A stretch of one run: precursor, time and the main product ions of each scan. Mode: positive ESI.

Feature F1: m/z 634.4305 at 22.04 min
632.386,80 608.366,61 520.305,80 459.283,57 453.349,55 355.375,56 325.153,59 318.092,55 317.230,96 309.193,59 301.173,73 270.021,60 120.076,63 101.057,100

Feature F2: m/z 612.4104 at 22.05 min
610.342,46 521.310,45 503.308,51 476.306,43 459.273,77 440.283,46 425.219,50 415.241,100 367.178,74 309.185,65 267.256,42 133.083,77 131.080,57 115.068,53

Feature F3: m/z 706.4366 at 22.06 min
706.427,100 704.484,14 703.414,12 537.491,19 501.249,11 491.258,8 473.250,12 401.197,9 387.201,23 383.233,11 354.176,14 353.174,12 283.170,9 119.084,11

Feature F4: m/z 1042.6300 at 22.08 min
1042.629,100 1032.315,1 1014.618,1 929.558,1 863.501,1 638.442,1 601.303,1 572.237,1 559.283,1 508.282,1 492.147,1 471.222,1 449.386,1 345.151,1

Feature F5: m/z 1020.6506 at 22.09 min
1020.647,76 1004.638,25 1003.637,81 1002.631,100 630.392,11 592.342,11 516.312,21 479.260,24 445.281,31 332.190,22 304.198,13 299.213,10 298.210,21 261.157,10

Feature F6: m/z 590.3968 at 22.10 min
557.296,78 556.297,100 547.344,40 538.303,47 476.306,45 459.275,68 415.252,80 397.250,31 371.227,37 338.177,28 333.198,30 306.067,29 283.168,31 133.082,62

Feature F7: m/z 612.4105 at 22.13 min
610.386,53 608.373,73 591.364,60 547.342,71 520.322,100 503.294,83 459.271,47 432.283,45 415.268,58 388.233,48 327.203,49 309.189,47 265.158,78 133.079,61

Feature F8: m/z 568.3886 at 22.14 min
566.275,83 533.550,38 487.276,41 481.249,40 459.263,100 415.246,95 371.226,92 353.219,54 339.094,47 311.185,38 289.227,60 284.169,50 283.103,47 147.078,50

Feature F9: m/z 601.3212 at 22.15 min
601.314,100 599.318,7 585.370,7 584.358,4 569.357,5 400.286,4 371.219,5 357.153,4 327.186,5 310.174,5 309.190,7 289.241,5 125.089,6 95.079,7

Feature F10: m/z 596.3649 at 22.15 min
594.412,9 578.284,7 401.316,10 400.270,26 399.268,100 383.325,8 381.254,22 327.240,5 290.221,5 289.221,12 287.207,7 106.058,5 97.028,6 95.082,9

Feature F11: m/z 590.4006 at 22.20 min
588.433,78 587.444,70 564.356,43 556.290,99 547.337,64 476.286,59 459.281,77 415.246,79 371.228,44 353.217,57 344.225,46 311.222,43 309.191,60 289.222,100

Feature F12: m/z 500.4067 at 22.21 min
500.405,83 498.346,14 483.386,57 482.391,100 419.257,12 357.310,27 356.318,68 355.325,16 290.232,19 289.225,32 282.275,17 262.175,23 154.091,14 103.049,11

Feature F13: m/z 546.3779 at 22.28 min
544.312,79 459.285,56 451.297,37 415.261,81 393.223,36 371.218,77 344.233,40 327.202,100 317.244,35 309.176,39 289.224,45 147.075,35 133.086,56 112.085,36

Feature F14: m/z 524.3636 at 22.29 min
522.388,100 459.269,17 455.310,13 438.311,13 416.231,11 415.262,17 388.249,13 369.217,13 363.201,12 328.192,12 327.203,16 283.178,14 133.093,23 97.061,11

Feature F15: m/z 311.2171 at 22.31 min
311.213,100 308.936,8 295.161,9 293.147,17 292.129,13 277.272,16 275.175,18 257.181,12 241.173,6 143.055,14 142.067,9 109.105,20 105.029,11 91.057,8

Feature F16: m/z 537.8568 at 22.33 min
536.267,87 535.336,52 523.364,62 503.313,49 458.352,54 457.365,68 371.225,54 369.241,47 331.192,56 328.195,61 327.220,55 289.223,80 273.211,51 130.042,100

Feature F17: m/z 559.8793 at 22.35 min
558.377,47 557.471,41 523.309,49 454.317,49 404.231,49 401.275,100 383.277,71 360.155,41 327.201,64 299.714,46 297.196,43 289.225,75 130.046,46 105.073,88

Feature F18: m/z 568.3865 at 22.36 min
547.341,56 520.338,44 515.283,54 503.302,53 459.265,75 416.235,50 415.250,61 371.236,82 353.221,56 327.197,91 299.189,41 283.175,100 133.080,63 105.061,56

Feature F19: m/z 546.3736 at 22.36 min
520.338,31 517.279,24 476.294,33 459.281,100 432.264,25 415.250,43 397.245,24 377.270,21 371.218,99 344.217,36 343.201,22 327.202,77 133.077,49 103.048,23

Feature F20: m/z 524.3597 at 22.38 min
524.353,14 522.350,100 520.317,4 503.324,4 459.270,9 415.248,8 372.230,4 371.224,7 327.200,13 289.212,3 283.177,8 273.216,3 133.087,12 123.045,5

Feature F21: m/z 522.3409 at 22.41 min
520.191,56 517.302,24 503.303,28 469.322,26 404.128,25 371.222,58 344.233,36 327.193,75 322.222,24 288.085,100 283.174,35 273.221,28 270.065,30 133.082,36

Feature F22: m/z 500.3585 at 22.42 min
500.357,60 483.358,46 482.370,71 472.370,55 465.327,52 455.342,34 373.305,29 357.294,40 356.286,100 355.293,38 289.224,44 273.144,71 105.063,28 103.050,28

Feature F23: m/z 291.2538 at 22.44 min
289.226,100 288.952,2 277.169,2 276.178,2 261.013,3 249.182,2 233.174,2 121.038,4 119.088,2 113.992,3 113.050,3 105.070,3 103.030,2 95.064,3

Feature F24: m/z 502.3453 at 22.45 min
500.365,49 483.343,38 482.375,48 467.334,29 459.265,31 437.239,43 415.260,59 371.231,30 356.279,93 327.200,52 300.215,39 283.174,60 273.140,100 95.039,26

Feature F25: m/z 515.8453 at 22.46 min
514.327,18 513.315,21 482.275,13 459.239,13 415.264,21 371.231,13 345.235,54 328.236,34 327.230,100 289.227,45 285.186,15 270.054,22 133.084,22 107.088,14

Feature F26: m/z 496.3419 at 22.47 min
399.336,32 345.204,36 305.199,39 304.193,34 303.253,40 289.234,62 282.154,32 184.068,42 130.039,45 127.053,34 126.003,34 121.096,36 105.056,64 104.104,100

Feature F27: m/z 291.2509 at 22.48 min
289.225,100 280.791,5 277.171,20 276.086,5 275.017,5 149.021,6 135.050,5 125.061,5 119.093,6 119.027,7 107.073,6 106.079,5 105.063,8 101.031,5

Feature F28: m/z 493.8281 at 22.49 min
492.274,30 474.281,46 465.187,26 458.360,28 457.328,44 402.225,25 400.023,25 371.228,39 289.211,23 288.192,27 283.177,34 264.123,26 261.996,27 130.037,100

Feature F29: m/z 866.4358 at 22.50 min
817.313,33 599.424,100 597.294,41 581.294,46 523.330,37 511.194,34 433.253,34 423.315,45 419.327,35 387.224,32 386.249,32 355.164,41 324.170,32 101.057,78

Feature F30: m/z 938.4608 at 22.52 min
650.357,34 567.225,57 553.244,39 489.235,33 485.185,32 481.207,81 469.301,31 468.150,32 431.181,46 396.252,32 381.155,100 328.127,33 309.118,36 137.066,34

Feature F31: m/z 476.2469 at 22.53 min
474.344,17 474.227,11 459.229,72 373.182,23 360.173,16 359.172,41 341.145,28 339.215,11 327.193,13 273.137,45 169.079,26 155.075,32 131.079,12 101.054,100

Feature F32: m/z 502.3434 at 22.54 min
459.287,68 441.323,25 415.260,82 371.226,100 353.217,24 327.199,74 322.222,29 290.226,35 285.178,25 283.174,52 273.220,26 133.085,45 107.042,34 103.052,39

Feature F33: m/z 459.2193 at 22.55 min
457.330,100 439.293,35 427.277,28 422.305,29 394.200,23 393.141,24 349.231,30 327.195,35 289.226,82 287.169,25 283.175,38 275.149,20 133.062,36 95.070,22

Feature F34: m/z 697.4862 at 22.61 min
697.482,4 495.351,10 368.290,3 367.296,18 332.199,18 331.195,100 315.173,7 314.174,36 313.185,28 297.142,10 296.155,5 256.257,6 129.066,3 115.073,6

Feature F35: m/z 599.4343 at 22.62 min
597.342,17 546.325,16 402.293,25 401.287,54 384.283,12 383.269,48 355.280,12 333.164,10 325.262,10 313.224,16 312.222,15 311.209,100 289.227,21 97.024,10

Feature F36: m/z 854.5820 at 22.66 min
854.577,100 840.520,37 838.542,68 837.588,41 720.458,70 719.462,100 649.393,44 610.312,34 585.317,35 568.339,44 525.999,34 394.213,40 358.130,32 353.202,34

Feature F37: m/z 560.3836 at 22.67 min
560.387,100 558.259,3 557.386,3 401.286,13 383.271,7 292.256,3 291.243,13 289.217,11 285.185,3 271.032,5 270.034,8 125.005,2 105.075,3 91.047,4

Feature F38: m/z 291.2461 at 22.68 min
291.244,100 289.228,20 289.099,1 277.197,1 186.049,1 179.112,1 133.040,1 119.023,1 107.021,1 105.046,1 91.050,1

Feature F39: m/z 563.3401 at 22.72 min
561.385,49 560.380,50 547.343,13 401.294,100 383.279,79 326.148,12 291.247,24 289.223,18 277.144,12 265.075,18 140.071,19 122.062,17 109.020,19 95.079,14

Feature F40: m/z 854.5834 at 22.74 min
854.578,98 838.552,100 603.345,27 600.433,28 568.357,25 532.304,25 521.301,26 486.315,30 485.297,33 423.310,27 336.260,32 291.246,33 133.077,37 131.064,46

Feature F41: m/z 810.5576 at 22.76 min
810.556,100 795.544,19 794.525,70 793.529,25 600.404,13 519.328,11 518.321,10 512.370,10 441.282,12 327.300,10 285.250,9 265.181,11 133.081,25 119.050,10

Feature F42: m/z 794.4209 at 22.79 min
777.368,58 677.350,20 660.360,24 559.275,26 473.243,48 459.215,31 441.199,20 391.209,21 388.216,34 387.199,53 385.277,21 373.182,100 359.163,31 309.116,20

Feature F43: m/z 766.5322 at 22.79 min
764.529,43 751.499,53 749.515,100 599.408,55 555.394,40 511.350,51 476.320,42 467.334,51 442.327,37 441.320,45 397.220,38 371.256,40 317.251,38 309.197,38

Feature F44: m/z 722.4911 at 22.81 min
722.489,100 720.467,43 719.454,24 705.462,40 687.437,22 555.383,19 537.478,26 487.246,19 401.228,24 387.208,21 305.144,19 301.160,41 289.222,70 101.053,24

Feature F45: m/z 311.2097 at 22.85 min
311.209,100 296.058,1 293.170,1 283.113,1 270.978,1 269.100,1 138.125,1 135.087,1 107.082,1 102.920,1 98.984,1 93.064,1 91.052,1 54.057,1

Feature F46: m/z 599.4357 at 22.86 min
486.253,1 402.289,6 401.291,14 384.281,2 383.280,5 353.239,3 352.236,13 329.224,1 313.223,3 312.211,20 311.209,100 289.224,5 97.024,2

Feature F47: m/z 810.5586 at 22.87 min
810.555,100 795.539,14 794.545,18 793.545,20 600.421,15 524.282,6 523.301,6 512.349,9 476.226,6 406.281,7 398.236,9 355.215,7 354.235,6 133.082,11

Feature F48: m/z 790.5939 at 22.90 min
776.543,38 773.557,39 702.378,38 656.258,53 504.349,43 503.297,72 497.266,39 495.314,38 473.213,38 349.259,39 324.156,38 313.219,44 292.256,57 289.222,100

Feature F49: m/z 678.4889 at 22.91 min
676.445,25 662.446,17 661.454,31 538.494,31 537.488,76 511.363,18 392.301,27 391.275,19 390.291,66 389.235,17 388.290,31 311.201,24 290.226,18 289.224,100

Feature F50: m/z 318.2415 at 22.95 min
316.303,23 316.120,100 289.227,56 288.003,12 284.076,14 283.229,24 121.100,10 119.061,14 118.965,15 117.064,12 109.067,20 108.071,14 107.077,16 105.039,18

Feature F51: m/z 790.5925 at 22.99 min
790.588,100 783.971,4 777.506,4 776.565,5 775.550,10 774.559,11 773.557,12 465.348,4 390.298,5 291.218,9 288.076,3 143.082,4 117.093,5 109.062,5

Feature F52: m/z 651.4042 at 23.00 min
651.401,55 649.464,20 472.372,75 386.304,42 369.288,20 368.293,55 363.218,21 351.262,26 336.319,42 334.309,33 291.250,35 290.233,36 289.228,100 121.101,18

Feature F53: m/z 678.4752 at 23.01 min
678.483,80 662.449,27 661.453,44 555.379,25 538.487,26 537.486,100 511.350,27 393.304,23 392.306,22 391.262,17 390.293,69 375.187,15 289.230,58 105.069,18

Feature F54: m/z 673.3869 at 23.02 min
671.395,42 639.386,17 549.218,18 545.338,38 544.337,79 517.247,17 494.339,20 408.287,39 386.258,20 385.217,36 342.720,22 289.227,100 270.252,17 121.094,20

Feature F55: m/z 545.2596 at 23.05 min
543.397,40 543.249,23 529.366,30 451.225,24 383.253,23 327.203,23 311.204,30 292.060,27 289.215,100 281.134,21 259.155,22 133.084,20 103.049,22 95.041,24

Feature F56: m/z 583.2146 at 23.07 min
583.213,81 581.363,14 529.297,8 453.340,13 391.181,8 340.268,13 311.206,46 298.343,27 297.229,8 293.206,36 292.245,17 291.233,35 290.233,40 289.225,100

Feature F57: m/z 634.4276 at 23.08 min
617.418,6 616.404,6 472.357,4 456.364,5 455.354,34 454.349,100 436.340,13 424.340,8 291.235,6 289.223,11 154.084,3 142.083,4 107.045,4 94.060,4

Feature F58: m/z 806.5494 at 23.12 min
793.511,27 792.487,29 790.503,61 657.368,30 520.392,29 519.364,26 518.287,33 431.248,25 392.212,29 386.334,27 305.172,41 292.227,33 273.309,25 103.039,100

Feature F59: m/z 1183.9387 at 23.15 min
1183.929,1 895.705,4 894.701,13 893.698,23 606.469,1 605.466,9 604.465,41 603.462,95 601.440,1 355.254,2 354.253,11 315.230,2 314.229,20 313.226,100

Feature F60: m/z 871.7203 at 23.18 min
584.488,4 583.485,28 582.484,59 581.481,27 294.252,1 293.250,15 292.248,73 291.244,100

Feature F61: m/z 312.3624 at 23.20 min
312.361,100 312.209,1

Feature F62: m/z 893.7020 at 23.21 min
607.480,6 606.476,13 605.465,61 604.468,93 603.462,35 356.253,10 355.259,15 354.248,27 317.221,24 315.239,16 314.226,67 313.226,100 291.248,16 285.198,8

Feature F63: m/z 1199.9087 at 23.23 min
911.654,1 910.669,3 909.669,5 637.438,1 622.433,2 621.438,10 620.439,27 619.437,75 335.203,1 332.200,2 331.198,8 330.202,17 329.200,100 291.247,1

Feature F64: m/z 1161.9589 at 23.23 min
872.718,4 871.719,6 584.483,1 583.484,9 582.484,44 581.480,100 293.249,2 292.247,19 291.244,86

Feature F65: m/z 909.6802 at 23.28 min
879.578,22 730.938,25 624.309,26 621.433,29 621.291,20 605.432,22 534.436,24 519.311,22 451.236,22 419.288,25 331.182,63 330.195,51 329.199,97 291.240,100

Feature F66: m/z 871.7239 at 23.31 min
584.487,4 583.487,29 582.484,61 581.480,32 294.252,1 293.249,14 292.248,70 291.244,100

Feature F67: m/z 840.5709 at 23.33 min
824.559,11 823.567,12 799.516,11 659.013,16 649.394,17 648.401,14 647.383,17 565.150,11 550.255,11 534.370,11 292.243,34 291.243,100 121.064,22 109.101,12

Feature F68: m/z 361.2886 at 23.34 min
361.284,100 345.281,4 344.279,21 343.399,5 343.273,67 309.206,5 291.247,24 274.234,5 273.239,13 242.875,4 109.063,4 107.094,4 105.043,10 91.063,3

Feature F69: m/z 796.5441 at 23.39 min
796.537,100 781.506,3 780.520,18 779.505,23 625.430,3 509.354,3 507.242,4 432.659,4 363.240,3 321.252,5 292.247,5 291.247,14 147.075,3 133.083,5

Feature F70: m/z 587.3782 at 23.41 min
570.412,9 569.377,25 429.241,12 323.171,6 293.246,6 292.243,17 291.243,87 279.147,8 273.242,5 269.162,5 133.082,7 106.068,10 105.068,100 103.038,52

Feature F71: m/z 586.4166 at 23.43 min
586.417,83 570.395,10 569.398,37 429.230,18 383.239,6 323.171,6 313.222,11 294.243,10 293.246,32 292.247,58 291.243,100 273.243,13 105.068,85 103.037,67

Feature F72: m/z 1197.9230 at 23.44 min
908.677,9 907.675,15 619.434,14 618.444,20 617.439,56 604.465,30 603.460,75 368.231,7 354.250,32 329.198,20 328.205,11 327.206,38 314.229,20 313.226,100

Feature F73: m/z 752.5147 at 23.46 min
752.514,100 750.478,2 737.495,3 736.490,8 735.492,17 463.284,2 321.252,2 313.221,2 292.248,2 291.245,9 277.209,3 133.086,2 121.064,2 118.072,1

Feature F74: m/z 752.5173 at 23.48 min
752.512,100 749.516,2 737.490,2 736.488,8 735.484,20 459.222,1 453.334,1 321.240,2 313.219,2 309.180,2 291.241,6 277.214,3 133.092,1 121.060,2

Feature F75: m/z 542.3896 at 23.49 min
542.386,65 527.351,18 526.355,15 525.357,46 385.206,31 373.214,10 339.196,16 317.275,10 291.238,25 289.231,10 273.232,17 106.072,14 105.067,100 103.040,57

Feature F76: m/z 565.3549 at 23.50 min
563.328,2 545.371,3 431.318,2 419.218,3 375.228,1 293.249,3 292.246,18 291.241,100 289.241,2 275.212,2 133.076,1 121.064,2 106.064,2 105.068,27

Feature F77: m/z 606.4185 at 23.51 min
606.416,79 591.360,20 590.391,73 589.393,76 463.277,27 395.292,21 351.249,19 317.166,22 316.115,39 315.189,21 314.227,22 313.221,100 307.220,28 291.243,70

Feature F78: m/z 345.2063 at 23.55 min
343.116,19 133.098,21 125.063,17 123.102,21 113.056,26 111.097,17 109.099,38 107.083,100 105.071,70 103.055,37 97.021,22 95.079,53 92.052,24 91.048,32

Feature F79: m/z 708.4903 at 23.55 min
708.489,70 693.482,1 692.460,10 691.459,17 579.338,2 397.247,1 368.188,13 367.187,100 361.283,3 345.199,1 321.239,2 277.212,2 133.083,1 121.065,1

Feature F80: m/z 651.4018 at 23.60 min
651.398,32 472.380,33 387.306,37 386.305,58 368.296,100 361.286,37 354.337,25 351.271,33 343.274,17 336.326,63 335.308,26 334.307,81 319.300,20 317.276,18

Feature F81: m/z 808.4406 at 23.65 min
793.451,57 792.417,85 674.308,55 592.298,46 520.175,47 518.257,49 455.238,71 435.214,79 391.187,64 387.184,77 373.190,71 292.242,69 287.146,58 101.059,100

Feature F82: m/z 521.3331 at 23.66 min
521.326,13 519.308,14 446.192,7 404.126,15 376.200,10 375.195,8 374.116,8 344.079,7 313.205,10 291.239,10 288.086,31 270.071,40 105.067,100 103.053,11

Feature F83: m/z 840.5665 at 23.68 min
840.570,100 825.538,19 824.547,27 823.565,13 738.469,9 553.246,12 507.330,9 415.164,18 413.168,9 310.117,11 291.239,13 147.080,11 130.044,10 96.042,9

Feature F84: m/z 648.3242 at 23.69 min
648.322,100 631.287,59 472.377,25 445.200,47 373.183,25 368.295,36 359.168,52 355.211,40 345.155,48 341.159,51 336.325,51 334.314,29 291.246,38 101.054,21

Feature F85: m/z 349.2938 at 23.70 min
347.212,20 335.288,29 329.078,33 309.124,14 295.216,19 291.242,100 283.025,13 273.235,23 147.087,21 134.095,16 112.037,15 107.066,19 95.076,13 91.055,27

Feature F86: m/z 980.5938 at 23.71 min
980.589,100 967.569,23 931.483,19 737.303,32 691.491,23 651.609,20 375.247,20 355.290,19 349.272,20 349.198,20 314.831,18 108.045,21 106.077,54 105.069,81

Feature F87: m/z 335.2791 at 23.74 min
320.218,16 319.255,12 316.249,12 291.241,100 284.219,10 281.195,10 151.092,9 130.030,15 109.099,10 107.079,18 106.081,11 105.075,13 103.003,10 100.997,12

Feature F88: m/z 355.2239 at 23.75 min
336.389,6 336.282,23 331.110,8 324.318,7 314.227,14 313.223,100 303.216,8 300.166,10 299.161,25 134.088,7 107.078,5 101.091,7 98.982,40 95.077,6

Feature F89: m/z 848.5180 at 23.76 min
560.265,52 559.355,26 552.253,26 485.264,26 484.269,36 483.298,66 465.280,30 453.246,25 355.226,40 299.053,30 291.255,29 285.011,33 270.037,100 105.068,36

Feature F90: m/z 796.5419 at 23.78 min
796.535,100 781.507,2 780.514,14 779.514,11 401.302,1 392.316,2 299.179,2 291.240,3 278.209,2 277.219,4 135.086,2 133.087,1 121.062,4 105.065,2

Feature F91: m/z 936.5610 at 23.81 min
630.286,82 617.356,82 595.299,100 558.328,82 495.336,95 437.065,89 435.131,89 414.152,80 378.141,80 343.120,91 322.727,93 317.165,96 308.284,87 285.167,80

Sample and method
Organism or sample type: Bacteria (unidentified marine isolate)
Instrument: micrOTOF-Q II
Study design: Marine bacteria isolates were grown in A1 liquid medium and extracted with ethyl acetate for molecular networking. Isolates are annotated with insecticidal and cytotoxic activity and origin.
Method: C18 reverse phase, ESI positive, micrOTOF-Q II
Material: bacterial culture extract
Extract: ethyl acetate
Insecticidal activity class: C
Medium: A1 liquid medium
Project: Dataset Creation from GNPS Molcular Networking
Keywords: Marine, Bacteria
